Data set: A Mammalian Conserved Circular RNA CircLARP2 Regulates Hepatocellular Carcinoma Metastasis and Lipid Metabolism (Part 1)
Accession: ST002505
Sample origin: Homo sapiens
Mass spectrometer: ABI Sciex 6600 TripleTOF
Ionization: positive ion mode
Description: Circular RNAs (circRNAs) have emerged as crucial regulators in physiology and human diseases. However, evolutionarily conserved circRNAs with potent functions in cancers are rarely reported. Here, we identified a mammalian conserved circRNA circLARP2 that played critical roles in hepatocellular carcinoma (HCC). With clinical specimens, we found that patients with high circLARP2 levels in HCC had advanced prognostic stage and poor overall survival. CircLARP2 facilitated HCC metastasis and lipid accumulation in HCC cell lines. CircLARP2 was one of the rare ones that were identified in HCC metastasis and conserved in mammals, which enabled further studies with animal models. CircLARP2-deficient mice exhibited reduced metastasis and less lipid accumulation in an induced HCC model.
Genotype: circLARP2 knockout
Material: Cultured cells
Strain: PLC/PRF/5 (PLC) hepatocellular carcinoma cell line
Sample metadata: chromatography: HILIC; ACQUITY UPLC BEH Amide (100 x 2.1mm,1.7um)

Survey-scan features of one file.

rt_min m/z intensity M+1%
8.19 613.155 4.7e4 24
8.20 307.086 2.3e4 33
8.23 124.999 6.7e4 -
8.24 183.507 3.3e4 -
8.25 185.076 3.1e5 20
8.25 287.169 2.3e4 -
8.29 184.072 7.3e6 -
8.29 367.138 3.0e6 9
8.29 550.201 1.1e5 22
8.29 104.106 7.6e4 6
8.29 287.174 3.5e4 19
8.29 389.118 3.4e4 -
8.36 98.983 2.6e4 -
8.36 206.054 6.3e4 10
8.37 86.096 4.3e4 5
8.43 427.103 2.4e4 -
8.46 262.049 3.1e4 -
8.48 427.102 2.9e4 -
8.49 183.507 2.2e4 -
8.62 262.047 5.5e4 15
8.67 952.517 4.0e4 -
8.67 714.728 2.4e4 -
8.68 779.610 3.8e4 -
8.68 952.409 3.1e4 108
8.68 1071.589 2.7e4 -
8.68 779.427 2.6e4 -
8.68 1071.334 2.3e4 87
8.69 857.372 3.6e4 -
8.69 1071.459 3.5e4 -
8.69 779.702 3.3e4 -
8.69 779.619 3.2e4 -
8.69 857.276 3.0e4 -
8.69 952.855 2.2e4 -
8.70 714.642 2.3e4 -
8.81 262.050 6.1e4 -
9.00 156.076 2.6e4 -
9.04 399.142 7.4e4 -
9.07 358.183 4.7e4 -
9.21 175.118 6.7e4 -
